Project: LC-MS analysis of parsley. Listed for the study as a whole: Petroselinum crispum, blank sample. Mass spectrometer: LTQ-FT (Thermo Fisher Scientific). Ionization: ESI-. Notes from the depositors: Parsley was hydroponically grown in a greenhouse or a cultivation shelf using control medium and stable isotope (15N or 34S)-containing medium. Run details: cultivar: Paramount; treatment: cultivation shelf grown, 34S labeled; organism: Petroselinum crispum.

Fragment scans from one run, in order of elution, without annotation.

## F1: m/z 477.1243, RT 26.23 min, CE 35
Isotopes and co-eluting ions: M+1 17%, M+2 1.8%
strong (>30%): 337.2266 459.1360 277.1295
medium (5-30%): 217.0178 417.2048 157.0127 319.0482 174.9348 160.9034 427.1794 301.0763 283.0884 180.9740 445.2845 259.1675 287.1634 138.9010 395.2546 415.3484 159.0060 385.1178
weak (<5%): 199.0372 142.8260 200.8755 179.1767 357.2906 253.3043 275.1889

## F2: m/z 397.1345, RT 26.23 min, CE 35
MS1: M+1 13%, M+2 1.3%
strong (>30%): 379.2296 221.0966 236.1534 380.2246 337.2415 175.0553 338.2302
medium (5-30%): 222.1718 157.0020 113.0099 336.3597 335.1956 161.0629 176.0091 361.1829 113.9886 279.2131 161.9886 192.0276
weak (<5%): 280.2021 261.2894 129.0918 362.1815 158.8039 317.2811 291.2844 144.0487 143.1487

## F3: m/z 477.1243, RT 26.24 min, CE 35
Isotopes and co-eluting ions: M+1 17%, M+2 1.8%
strong (>30%): 337.1591 277.1093 459.2343
medium (5-30%): 319.1487 301.1133 217.1015 175.0175 156.9023 160.9931 417.2153 287.1985 445.2696 427.1168 338.1790 415.1450 258.9065 201.0895 138.9809 283.1414 278.1528
weak (<5%): 460.2087 199.0335 171.0624 320.1310 441.2245 159.0546 179.0647 418.1433

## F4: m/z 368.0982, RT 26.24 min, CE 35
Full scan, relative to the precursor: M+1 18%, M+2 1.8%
strong (>30%): 206.0024
medium (5-30%): 162.0063 160.0885

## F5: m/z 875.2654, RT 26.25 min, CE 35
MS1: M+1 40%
strong (>30%): 477.3084
medium (5-30%): 831.0538 857.3840 397.2303
weak (<5%): 746.1577 837.1738

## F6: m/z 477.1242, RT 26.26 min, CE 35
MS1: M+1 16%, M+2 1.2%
strong (>30%): 337.1836 277.1236 459.2477
medium (5-30%): 319.1545 301.1198 217.0256 156.9826 417.1288 175.0607 287.1291 161.1025 338.2124 259.1128 139.0146 445.3003 415.2098 427.2790 201.0989 460.2773
weak (<5%): 283.1867 275.2029 278.1930 198.9996 171.0474 180.9427 441.2637 172.8995 143.0926

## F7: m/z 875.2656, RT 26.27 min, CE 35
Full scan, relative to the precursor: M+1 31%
strong (>30%): 477.3073
weak (<5%): 714.2908 777.1568 857.3419 813.2786 550.1799 629.1810 653.6313 638.0260 683.2434 522.0577 845.5020

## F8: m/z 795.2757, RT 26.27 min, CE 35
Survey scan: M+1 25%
strong (>30%): 397.2248
medium (5-30%): 477.3143
weak (<5%): 709.4970 691.0193 566.5236 725.1092 499.3376 776.6490 777.4807 750.9675

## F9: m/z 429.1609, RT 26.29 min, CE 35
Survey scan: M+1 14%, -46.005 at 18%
strong (>30%): 383.2216
weak (<5%): 411.1111 385.0793

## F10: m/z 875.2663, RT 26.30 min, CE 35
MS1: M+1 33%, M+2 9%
strong (>30%): 477.3096
medium (5-30%): 857.5155 528.9966 776.9792 397.2609 702.3893 828.4433
weak (<5%): 654.8541 629.3372 623.0662 540.1160 716.2148 523.3889 522.0962

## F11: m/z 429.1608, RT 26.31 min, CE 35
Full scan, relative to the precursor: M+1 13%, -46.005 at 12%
strong (>30%): 383.1964

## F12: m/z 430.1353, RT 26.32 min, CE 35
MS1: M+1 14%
strong (>30%): 384.1814
medium (5-30%): 383.3982
weak (<5%): 385.9946
